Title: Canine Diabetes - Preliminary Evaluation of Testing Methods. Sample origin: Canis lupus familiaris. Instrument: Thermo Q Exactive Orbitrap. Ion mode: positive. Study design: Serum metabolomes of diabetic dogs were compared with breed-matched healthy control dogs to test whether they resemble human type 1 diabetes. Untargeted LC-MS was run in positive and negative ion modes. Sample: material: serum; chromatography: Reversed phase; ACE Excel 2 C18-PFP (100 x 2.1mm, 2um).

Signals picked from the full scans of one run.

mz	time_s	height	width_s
141.807	415	1.7e5	9
183.099	416	5.6e5	2
165.054	416	4.2e5	2
143.106	416	4.2e5	2
160.075	417	2.5e5	2
231.133	417	1.0e6	2
189.102	417	8.7e5	2
155.557	418	2.2e5	2
311.123	418	3.0e5	2
77.999	419	1.8e5	3
140.552	419	1.7e5	2
160.096	420	1.2e6	2
231.170	420	2.2e5	2
178.573	420	1.9e5	2
263.084	420	3.1e5	2
82.022	421	4.0e5	10
134.044	421	2.9e5	2
171.112	421	5.3e5	2
178.122	421	4.5e5	10
336.107	422	2.0e5	2
312.129	422	6.5e5	2
234.079	422	1.7e5	2
134.036	422	4.0e5	2
111.044	422	1.8e5	2
129.055	422	2.3e5	2
77.999	423	1.8e5	4
239.148	423	7.9e5	2
261.130	424	8.0e5	2
256.175	424	5.8e5	2
284.206	424	2.5e5	2
208.133	424	1.9e5	4
182.081	424	4.7e5	2
136.073	424	2.6e5	2
223.107	424	2.6e5	2
145.028	424	3.0e5	2
154.033	424	2.9e5	2
165.541	425	5.3e5	2
171.112	425	2.1e5	2
113.060	425	6.9e5	2
126.039	425	2.9e5	2
160.096	426	1.3e6	2
140.552	426	2.7e5	2
142.086	426	2.5e5	2
172.096	427	4.9e5	2
82.022	427	4.2e5	4
194.078	427	4.9e5	2
83.517	427	1.7e5	2
161.063	428	5.9e5	2
178.089	428	5.4e5	2
70.012	428	1.3e6	82
247.128	428	6.3e5	2
230.138	428	2.4e5	2
77.999	429	1.8e5	4
158.096	429	3.2e5	4
261.144	429	4.8e5	2
82.022	429	3.7e5	2
158.027	430	2.2e5	2
82.022	430	4.0e5	1
255.133	430	5.0e5	2
237.123	430	2.0e5	2
236.094	431	4.4e5	2
231.170	431	3.8e5	2
89.507	432	9.9e5	17
91.524	432	1.7e5	81
247.128	432	4.7e5	2
92.522	433	5.8e5	83
77.999	433	1.8e5	1
181.083	434	2.7e5	2
141.091	434	2.5e5	4
99.014	435	3.3e5	84
77.999	435	1.7e5	3
100.029	435	3.5e5	83
82.022	435	4.3e5	4
250.110	435	1.7e5	2
196.096	435	2.0e5	2
83.517	436	1.9e5	1
192.068	436	4.1e5	2
89.507	436	9.9e5	5
102.091	436	1.7e5	21
88.076	437	2.2e5	17
158.117	437	2.3e5	2
171.112	437	3.9e5	2
244.154	438	1.9e5	2
77.999	438	1.8e5	8
88.023	438	2.2e5	11
127.039	439	3.6e5	2
144.982	439	5.3e5	23
82.022	439	4.9e5	7
146.980	439	2.4e5	23
300.201	439	1.0e6	2
305.156	439	4.5e5	2
283.174	439	3.7e5	2
83.517	439	1.8e5	6
223.094	440	1.7e5	2
192.138	441	5.7e5	3
232.154	441	5.0e5	2
225.109	441	1.8e5	16
130.509	442	1.7e5	61
302.195	443	6.0e5	2
236.127	443	5.0e5	2
89.507	443	1.1e6	7
258.169	444	2.7e5	2
367.149	445	4.9e5	2
79.018	445	6.0e5	5
262.014	445	3.4e5	2
143.073	446	1.0e6	2
144.081	446	8.4e5	2
189.525	446	4.3e5	2
160.075	446	4.0e5	2
180.519	446	3.9e5	2
201.033	446	3.5e5	2
224.068	446	8.4e5	2
197.128	446	4.7e5	2
232.154	446	1.2e6	2
79.018	447	5.8e5	1
77.999	447	1.8e5	3
82.022	447	4.7e5	6
83.517	447	1.8e5	3
231.170	447	3.9e5	2
223.107	447	2.9e5	2
136.112	448	4.1e5	2
152.036	448	1.0e6	2
140.528	448	2.9e5	2
206.044	448	2.7e5	2
89.507	449	1.1e6	5
104.030	449	1.0e6	54
102.006	449	1.9e5	8
132.081	449	7.6e5	6
204.123	449	2.6e5	2
83.517	449	1.8e5	2
216.069	449	1.9e5	2
146.060	450	8.7e5	2
97.514	450	3.3e5	82
142.070	450	2.0e5	2
77.999	450	1.7e5	2
79.018	451	5.7e5	4
82.022	451	4.3e5	1
183.112	451	5.4e5	2
211.107	451	1.7e5	2
73.065	451	2.3e5	8
344.227	451	1.2e6	2
197.128	451	1.1e6	2
327.200	451	2.4e5	2
349.182	452	3.4e5	2
83.517	452	1.7e5	2
89.507	452	1.1e6	3
180.099	452	5.8e5	7
88.076	452	2.2e5	16
243.182	452	2.2e5	5
172.102	452	1.8e5	8
217.097	452	2.7e5	2
117.091	452	2.0e5	9
194.175	453	2.4e5	9
145.035	453	1.3e6	195
79.018	453	5.2e5	3
109.022	453	4.8e5	60
77.999	453	1.7e5	2
82.022	453	5.2e5	3
296.160	453	1.9e5	2
135.062	453	1.7e5	8
158.117	453	3.1e5	10
83.517	454	2.0e5	3
103.031	454	2.8e5	41
102.062	454	1.7e5	3
173.030	454	5.2e5	194
166.143	454	2.2e5	8
215.125	454	1.9e5	4
131.106	454	2.6e5	8
224.091	455	7.4e5	2
152.036	455	2.2e5	2
79.018	455	5.5e5	2
82.022	455	4.8e5	1
123.049	455	2.4e5	21
183.112	456	1.0e6	2
211.107	456	2.1e5	2
102.061	456	1.9e5	20
95.044	456	1.9e5	47
155.118	456	1.7e5	2
169.086	456	1.7e5	2
261.122	457	1.3e6	1
193.100	457	2.4e5	1
119.089	457	3.1e5	3
264.141	457	2.8e5	1
77.038	457	2.3e5	1
207.110	457	1.3e6	1
162.110	457	6.7e5	2
151.035	457	3.0e5	69
151.544	457	6.0e5	3
190.083	457	4.7e5	2
163.554	457	2.7e5	1
163.095	457	2.4e5	2
143.072	458	1.3e6	2
115.053	458	8.7e5	2
204.786	458	7.7e5	2
447.132	458	6.0e5	2
204.089	458	4.2e5	2
142.539	458	4.2e5	3
346.154	458	3.8e5	2
219.075	458	3.5e5	1
305.021	458	3.1e5	2
89.038	458	2.9e5	1
147.067	458	2.8e5	1
281.114	458	2.4e5	1
205.403	458	1.1e6	1
170.060	458	8.1e5	2
89.506	458	6.8e5	1
204.090	458	5.4e5	1
249.060	458	4.5e5	2
142.065	458	4.4e5	2
651.221	458	4.0e5	1
292.067	458	2.6e5	2
203.082	458	4.8e5	2
134.093	458	4.1e5	2
157.076	458	3.8e5	2
237.086	458	3.8e5	2
158.059	458	2.9e5	2
187.061	458	2.0e5	2
84.064	458	8.6e5	4
221.092	458	7.9e5	2
224.070	458	5.1e5	2
108.536	458	2.2e5	2
243.053	458	8.2e5	3
158.084	458	1.9e5	2
173.070	458	2.3e5	2
217.096	459	1.2e6	2
120.044	459	9.4e5	2
111.541	459	8.6e5	4
79.018	459	8.6e5	5
88.023	459	3.2e5	3
113.035	459	2.7e5	2
358.206	459	1.8e5	2
138.055	459	1.4e6	2
314.086	459	2.7e5	1
84.044	459	1.7e5	102
185.128	460	6.5e5	2
89.507	460	1.1e6	2
176.972	460	1.8e5	54
82.022	460	5.3e5	3
124.076	461	2.7e5	2
265.154	461	1.8e5	2
83.517	461	2.0e5	3
264.142	462	3.6e5	2
388.253	462	9.4e5	2
393.208	462	2.1e5	2
82.022	462	4.8e5	2
215.125	462	2.6e5	6
79.018	462	5.0e5	1
100.029	462	3.0e5	95
152.534	463	2.5e5	2
243.182	463	2.6e5	5
88.076	464	2.3e5	7
111.117	464	3.4e5	2
98.984	464	2.8e5	141
186.956	464	2.2e5	52
77.999	464	2.1e5	6
174.112	464	9.0e5	2
91.024	464	2.8e5	139
83.517	465	2.0e5	2
89.507	465	1.2e6	5
82.022	465	5.3e5	3
79.018	465	4.9e5	3
295.128	465	1.1e6	2
70.012	466	1.2e6	142
82.022	466	5.6e5	2
102.061	466	2.3e5	8
89.507	466	1.1e6	2
79.018	466	4.4e5	6
88.076	466	2.1e5	1
77.999	466	2.0e5	6
83.517	467	2.0e5	3
102.006	467	2.2e5	9
90.507	468	1.7e5	2
158.096	468	6.5e5	3
102.061	469	2.3e5	5
130.159	469	1.3e6	3
175.107	469	2.1e5	2
83.517	469	2.1e5	1
132.102	469	1.9e5	3
89.507	470	1.2e6	3
97.514	470	3.4e5	142
171.993	470	5.7e5	323
127.075	470	1.8e5	30
82.022	470	5.1e5	3
244.154	470	2.7e5	2
216.101	471	8.0e5	2
432.280	471	6.2e5	2
154.990	471	5.0e5	189
141.044	471	1.7e5	3
267.119	472	2.4e5	2
185.128	472	9.9e5	2
169.086	472	2.8e5	2
209.078	472	2.5e5	2
88.076	472	2.2e5	8
83.517	472	1.9e5	2
204.065	472	3.5e5	2
190.143	472	3.0e5	2
160.097	472	2.0e5	2
79.018	473	4.9e5	3
168.562	473	3.7e5	1
172.096	473	1.7e5	2
159.556	473	2.3e5	2
197.100	473	1.7e5	2
89.507	474	1.2e6	2
90.507	474	1.7e5	3
83.517	474	2.1e5	2
147.031	474	1.8e5	131
89.507	474	1.3e6	5
82.022	474	6.0e5	8
95.044	474	2.1e5	26
130.509	474	2.0e5	116
79.018	475	4.0e5	2
208.060	475	8.5e5	2
164.534	475	3.3e5	2
245.185	475	1.1e6	2
219.112	475	3.9e5	2
113.963	475	3.3e5	112
83.517	475	2.0e5	2
216.138	476	8.9e5	2
79.018	477	4.2e5	2
102.006	477	2.3e5	16
265.118	477	1.8e5	2
83.517	477	2.5e5	2
90.507	477	1.7e5	5
192.105	478	5.4e5	2
160.133	478	1.9e5	2
175.079	478	1.7e5	2
99.014	478	3.0e5	16
102.061	478	2.8e5	40
305.095	478	9.0e5	2
267.120	478	2.3e5	2
337.088	478	1.7e5	2
247.143	478	1.7e5	2
90.507	478	1.7e5	2
476.306	479	4.2e5	2
176.037	479	1.7e5	2
92.522	479	5.7e5	100
79.018	479	4.3e5	2
377.145	479	4.7e5	2
321.090	479	2.5e5	2
88.076	479	2.3e5	7
246.169	480	1.2e6	2
89.507	480	1.1e6	2
83.517	480	2.0e5	1
136.112	480	2.3e5	2
212.073	480	2.5e5	2
90.507	481	1.7e5	3
89.507	481	1.3e6	4
155.117	481	3.5e5	2
82.022	481	5.2e5	1
267.120	481	2.5e5	2
83.517	482	2.3e5	2
228.101	482	2.7e5	2
278.138	482	1.9e5	2
88.076	482	2.2e5	2
128.107	483	6.8e5	2
204.068	483	2.6e5	2
147.560	483	4.1e5	2
156.102	483	3.4e5	2
132.102	483	1.9e5	3
149.023	483	3.2e5	10
167.033	484	1.7e5	8
83.517	484	2.1e5	2
82.022	484	6.0e5	3
90.507	484	1.8e5	2
82.022	485	5.3e5	1
245.185	485	5.0e5	2
275.138	485	4.4e5	2
269.135	485	1.7e5	3
89.507	485	1.2e6	1
160.097	485	5.5e5	2
140.552	485	2.6e5	2
114.091	485	2.5e5	3
82.022	486	5.2e5	2
520.332	486	2.7e5	2
146.093	486	5.6e5	2
89.507	486	1.1e6	1
74.024	486	2.9e5	2
169.052	486	2.8e5	2
189.565	486	2.2e5	2
124.076	486	1.8e5	2
171.091	487	7.4e5	2
169.076	487	4.8e5	2
173.107	487	4.2e5	2
84.064	487	3.9e5	3
199.987	487	6.8e5	298
79.018	487	4.6e5	7
329.156	487	2.9e5	3
249.494	487	1.7e5	26
90.507	487	1.7e5	3
219.112	487	5.4e5	2
99.014	487	2.8e5	5
89.507	488	1.3e6	2
83.517	488	2.1e5	2
82.022	488	6.0e5	1
166.086	489	2.0e5	3
103.036	489	1.9e5	33
97.991	490	5.3e5	204
102.006	490	2.7e5	6
249.243	490	2.2e5	30
195.112	490	2.2e5	2
